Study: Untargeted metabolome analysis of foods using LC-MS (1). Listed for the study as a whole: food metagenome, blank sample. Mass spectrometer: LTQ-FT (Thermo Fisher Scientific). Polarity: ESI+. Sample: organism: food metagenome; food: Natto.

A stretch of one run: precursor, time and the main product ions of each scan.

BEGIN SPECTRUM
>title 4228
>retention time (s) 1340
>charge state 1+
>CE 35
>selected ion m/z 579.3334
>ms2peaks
  272.127	0.557
  290.119	1.000
  332.391	0.050
  349.805	0.107
  350.417	0.255
  509.420	0.047
  560.550	0.055
  561.404	0.233
  562.446	0.088
  569.510	0.047
END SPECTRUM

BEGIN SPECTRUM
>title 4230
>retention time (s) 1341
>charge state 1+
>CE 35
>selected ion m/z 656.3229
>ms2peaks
  226.135	0.058
  355.270	0.076
  422.319	0.124
  442.255	0.049
  452.375	0.052
  460.250	0.597
  523.300	0.057
  551.339	0.671
  557.341	1.000
  638.363	0.201
  639.386	0.041
END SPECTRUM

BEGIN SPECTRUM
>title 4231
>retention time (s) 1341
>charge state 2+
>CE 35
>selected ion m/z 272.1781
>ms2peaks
  185.096	0.184
  213.032	0.458
  214.042	0.046
  263.283	0.173
  331.250	1.000
  332.342	0.135
  444.348	0.090
END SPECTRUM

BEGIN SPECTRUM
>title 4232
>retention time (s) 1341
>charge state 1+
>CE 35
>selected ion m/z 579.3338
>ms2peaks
  272.124	0.590
  290.103	1.000
  332.284	0.058
  349.185	0.066
  350.245	0.358
  367.191	0.051
  509.338	0.059
  560.310	0.047
  561.360	0.274
  562.445	0.123
END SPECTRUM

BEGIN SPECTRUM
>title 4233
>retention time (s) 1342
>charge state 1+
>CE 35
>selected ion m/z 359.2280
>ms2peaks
  129.971	0.203
  147.027	1.000
  173.116	0.075
  199.161	0.041
  211.022	0.205
  213.130	0.148
  227.090	0.226
  228.146	0.053
  245.105	0.238
  246.256	0.208
  260.143	0.041
  324.371	0.064
  340.401	0.046
  341.149	0.189
  342.242	0.073
  348.990	0.043
  350.174	0.166
END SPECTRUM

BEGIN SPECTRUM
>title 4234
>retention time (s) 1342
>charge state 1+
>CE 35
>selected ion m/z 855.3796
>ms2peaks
  354.194	0.331
  580.099	0.050
  594.268	0.650
  595.287	0.054
  597.268	1.000
  612.285	0.813
  837.187	0.328
END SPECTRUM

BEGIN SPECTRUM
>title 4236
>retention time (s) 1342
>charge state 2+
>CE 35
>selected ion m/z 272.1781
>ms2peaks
  185.113	0.168
  213.037	0.451
  214.065	0.059
  263.168	0.143
  331.232	1.000
  332.322	0.148
  444.359	0.113
END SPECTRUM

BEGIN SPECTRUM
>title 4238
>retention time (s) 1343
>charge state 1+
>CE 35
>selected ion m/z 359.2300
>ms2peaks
  130.034	0.231
  146.948	1.000
  173.157	0.077
  199.146	0.044
  211.144	0.101
  212.042	0.060
  213.194	0.121
  227.035	0.246
  228.186	0.093
  245.131	0.127
  246.108	0.240
  306.379	0.043
  324.194	0.048
  341.148	0.205
  342.246	0.069
  350.044	0.202
END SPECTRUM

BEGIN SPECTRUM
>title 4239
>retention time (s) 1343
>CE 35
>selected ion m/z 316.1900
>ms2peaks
  169.096	0.113
  197.058	0.564
  211.107	0.069
  217.163	0.555
  229.197	0.105
  298.177	1.000
END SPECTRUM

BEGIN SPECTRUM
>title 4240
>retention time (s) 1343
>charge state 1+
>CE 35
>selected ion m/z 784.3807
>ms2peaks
  323.263	0.081
  355.267	0.052
  422.246	0.107
  442.193	0.065
  452.394	0.133
  523.340	0.067
  533.504	0.068
  551.385	0.547
  552.395	0.210
  570.411	0.055
  571.433	0.072
  588.378	0.811
  589.490	0.277
  620.385	0.269
  621.406	0.096
  638.385	0.470
  639.415	0.179
  685.420	1.000
  686.508	0.466
  749.593	0.076
  766.447	0.344
  767.459	0.381
  768.479	0.079
END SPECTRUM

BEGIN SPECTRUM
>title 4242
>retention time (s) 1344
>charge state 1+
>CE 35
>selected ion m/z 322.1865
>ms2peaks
  157.076	0.082
  158.123	0.057
  175.104	0.174
  190.109	0.119
  262.186	0.091
  263.159	0.147
  287.154	0.086
  304.243	0.207
  305.293	1.000
END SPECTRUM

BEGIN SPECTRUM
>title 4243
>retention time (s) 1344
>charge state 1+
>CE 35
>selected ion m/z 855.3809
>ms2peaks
  354.249	0.473
  372.292	0.046
  577.324	0.044
  580.363	0.077
  594.278	0.562
  595.308	0.042
  597.431	1.000
  612.302	0.836
  836.706	0.083
  837.351	0.312
END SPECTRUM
